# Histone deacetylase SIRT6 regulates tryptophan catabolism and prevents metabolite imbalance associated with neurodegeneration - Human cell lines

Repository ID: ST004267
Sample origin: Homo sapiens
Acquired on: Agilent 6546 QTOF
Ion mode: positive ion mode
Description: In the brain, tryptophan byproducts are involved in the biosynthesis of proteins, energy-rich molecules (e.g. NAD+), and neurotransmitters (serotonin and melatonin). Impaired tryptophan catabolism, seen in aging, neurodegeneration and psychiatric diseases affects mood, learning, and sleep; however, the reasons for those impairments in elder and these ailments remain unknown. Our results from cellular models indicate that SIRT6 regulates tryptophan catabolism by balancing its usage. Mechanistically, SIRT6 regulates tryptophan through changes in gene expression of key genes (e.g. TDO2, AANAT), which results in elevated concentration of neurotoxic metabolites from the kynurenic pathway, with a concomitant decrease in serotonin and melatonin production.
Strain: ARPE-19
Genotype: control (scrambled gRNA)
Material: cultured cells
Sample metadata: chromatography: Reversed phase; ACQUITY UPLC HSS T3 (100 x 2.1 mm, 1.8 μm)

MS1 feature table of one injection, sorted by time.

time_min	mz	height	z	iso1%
17.27	284.206	2.9e4	-	-
17.27	748.582	2.9e4	1	48
17.27	740.674	2.9e4	1	56
17.27	754.653	2.5e4	1	49
17.27	950.800	2.2e4	-	-
17.27	768.668	2.1e4	1	54
17.27	976.814	2.0e4	1	62
17.27	951.824	2.0e4	1	81
17.27	492.403	1.9e4	-	-
17.27	820.700	1.8e4	1	56
17.29	130.097	5.0e4	-	-
17.29	196.154	2.9e4	-	-
17.29	143.154	2.4e4	-	-
17.31	115.123	5.7e4	-	-
17.31	176.139	3.8e4	-	-
17.31	431.383	2.8e4	-	-
17.33	104.107	7.5e4	-	-
17.35	721.505	3.8e4	1	58
17.37	137.071	2.6e4	-	-
17.39	122.096	1.5e5	1	12
17.39	232.896	2.7e4	-	-
17.39	96.921	2.0e4	-	-
17.39	401.286	2.0e4	1	26
17.39	208.890	1.8e4	-	-
17.41	487.359	1.2e5	-	-
17.41	399.307	1.1e5	1	29
17.41	473.343	6.3e4	-	-
17.41	82.945	4.4e4	-	-
17.41	121.974	2.8e4	-	-
17.41	173.201	2.7e4	-	-
17.41	206.893	2.6e4	-	-
17.41	410.855	2.5e4	-	-
17.41	342.868	2.3e4	-	-
17.41	311.255	2.0e4	-	-
17.41	274.880	2.0e4	-	-
17.41	412.852	1.8e4	-	-
17.41	344.865	1.7e4	-	-
17.43	80.948	1.3e5	-	-
17.43	216.922	1.2e5	-	-
17.43	355.281	7.9e4	-	-
17.43	217.104	6.3e4	1	11
17.43	148.935	5.8e4	-	-
17.43	173.078	5.4e4	-	-
17.43	385.291	5.0e4	1	25
17.43	517.369	4.5e4	-	-
17.43	218.919	4.4e4	-	-
17.43	284.909	4.2e4	-	-
17.43	561.395	3.1e4	1	33
17.43	341.265	2.9e4	1	26
17.43	478.842	2.2e4	-	-
17.43	546.829	2.1e4	-	-
17.43	354.894	1.9e4	-	-
17.43	614.816	1.8e4	-	-
17.45	352.896	5.5e4	-	-
17.45	420.884	5.3e4	-	-
17.45	488.871	4.7e4	-	-
17.45	556.858	4.5e4	-	-
17.45	185.114	4.2e4	-	-
17.45	261.130	2.4e4	-	-
17.47	132.003	1.5e5	-	-
17.47	566.887	8.4e4	-	-
17.47	702.862	6.8e4	-	-
17.47	65.012	6.1e4	-	-
17.47	770.849	5.5e4	-	-
17.47	325.270	5.4e4	1	23
17.47	838.836	4.8e4	-	-
17.47	692.833	4.2e4	-	-
17.47	906.823	4.1e4	-	-
17.47	624.846	3.6e4	-	-
17.47	760.820	3.4e4	-	-
17.47	974.810	3.1e4	-	-
17.47	828.807	3.0e4	-	-
17.47	896.794	2.6e4	-	-
17.47	964.781	2.5e4	-	-
17.47	135.003	2.2e4	-	-
17.49	362.925	1.3e5	1	7
17.49	294.938	1.2e5	-	-
17.49	430.913	1.2e5	-	-
17.49	498.900	1.1e5	-	-
17.49	242.925	8.5e4	-	-
17.49	634.874	7.5e4	-	-
17.49	446.887	3.8e4	-	-
17.49	514.874	3.2e4	-	-
17.49	174.937	3.2e4	-	-
17.49	582.861	2.8e4	-	-
17.49	718.835	2.3e4	-	-
17.49	650.848	2.2e4	-	-
17.49	786.823	2.1e4	-	-
17.49	326.876	2.1e4	-	-
17.49	922.797	1.9e4	-	-
17.49	854.810	1.8e4	-	-
17.52	106.950	9.4e4	-	-
17.52	79.989	7.9e4	-	-
17.52	378.899	3.8e4	-	-
17.52	701.407	3.7e4	1	52
17.52	310.912	3.5e4	-	-
17.52	385.270	2.4e4	-	-
17.52	162.907	1.8e4	-	-
17.52	341.244	1.8e4	-	-
17.54	284.330	8.2e4	1	15
17.54	165.113	3.4e4	-	-
17.54	174.017	2.3e4	-	-
17.54	210.148	1.8e4	-	-
17.56	59.060	1.1e5	-	-
17.56	452.393	9.7e4	1	31
17.56	177.134	9.5e4	1	8
17.56	496.419	9.1e4	1	31
17.56	851.463	8.9e4	1	48
17.56	312.362	8.3e4	1	22
17.56	364.341	6.1e4	1	23
17.56	176.139	6.1e4	-	-
17.56	141.113	6.1e4	-	-
17.56	855.497	6.0e4	-	-
17.56	131.037	4.4e4	-	-
17.56	879.496	4.3e4	1	46
17.56	881.511	4.3e4	1	46
17.56	512.414	3.6e4	-	-
17.56	919.451	3.4e4	1	51
17.56	157.108	3.1e4	-	-
17.56	194.153	3.0e4	-	-
17.56	857.661	2.8e4	1	55
17.56	877.479	2.5e4	1	56
17.56	987.438	2.3e4	1	49
17.56	825.447	2.2e4	-	-
17.56	258.278	2.1e4	-	-
17.56	903.493	1.8e4	1	54
17.58	824.526	1.1e5	1	47
17.58	408.367	1.0e5	1	30
17.58	257.146	8.4e4	-	-
17.58	540.445	7.2e4	1	31
17.58	526.430	6.3e4	1	32
17.58	139.050	5.0e4	-	-
17.58	850.542	4.2e4	1	44
17.58	720.551	4.1e4	1	48
17.58	380.336	3.1e4	1	30
17.58	614.482	3.0e4	1	44
17.58	876.557	2.8e4	1	49
17.58	798.511	2.7e4	-	-
17.58	904.589	2.5e4	1	57
17.58	162.112	2.5e4	-	-
17.58	852.556	2.5e4	-	-
17.58	253.140	2.4e4	-	-
17.58	874.542	2.2e4	1	51
17.58	113.107	1.8e4	-	-
17.60	482.404	7.6e4	1	29
17.60	438.378	7.2e4	1	26
17.60	394.352	7.0e4	1	23
17.60	570.456	4.7e4	1	33
17.60	194.117	4.7e4	-	-
17.60	584.472	4.6e4	1	40
17.60	468.388	4.1e4	1	28
17.60	424.362	3.7e4	1	28
17.60	905.718	3.3e4	1	62
17.60	350.325	3.2e4	1	23
17.60	628.498	2.8e4	1	37
17.60	556.440	2.6e4	1	39
17.60	658.508	2.0e4	1	49
17.60	600.466	1.8e4	1	42
17.62	931.733	5.2e4	1	67
17.62	957.749	2.3e4	1	61
17.62	195.122	1.8e4	-	-
17.64	272.258	5.5e4	1	17
17.64	116.107	3.6e4	-	-
17.64	890.748	3.5e4	1	36
17.64	368.424	1.8e4	-	-
17.66	806.491	3.2e4	-	-
17.66	294.239	3.2e4	-	-
17.66	147.983	2.5e4	-	-
17.66	123.091	2.5e4	-	-
17.68	782.492	3.9e4	1	49
17.70	173.201	4.8e4	-	-
17.70	834.521	4.8e4	1	59
17.70	857.511	4.1e4	1	53
17.70	856.501	3.5e4	-	-
17.70	845.455	1.8e4	1	53
17.72	148.060	1.5e5	1	7
17.72	261.087	8.1e4	1	12
17.72	803.466	5.0e4	1	58
17.72	831.493	4.0e4	1	46
17.72	504.359	3.8e4	1	33
17.72	352.054	2.5e4	-	-
17.72	277.061	2.5e4	-	-
17.72	283.069	1.9e4	-	-
17.75	812.539	1.5e5	1	47
17.75	147.076	1.2e5	1	8
17.75	103.955	1.1e5	-	-
17.75	330.072	9.7e4	1	12
17.75	760.510	7.5e4	1	47
17.75	784.510	6.3e4	1	44
17.75	105.953	5.4e4	-	-
17.75	786.525	4.8e4	1	47
17.75	909.544	4.0e4	1	49
17.75	840.572	3.2e4	1	53
17.75	734.494	2.5e4	1	43
17.75	810.521	2.0e4	1	55
17.77	124.087	1.4e5	1	7
17.77	547.471	5.0e4	1	39
17.77	807.499	4.9e4	1	82
17.77	788.540	4.2e4	1	44
17.77	718.536	2.3e4	1	42
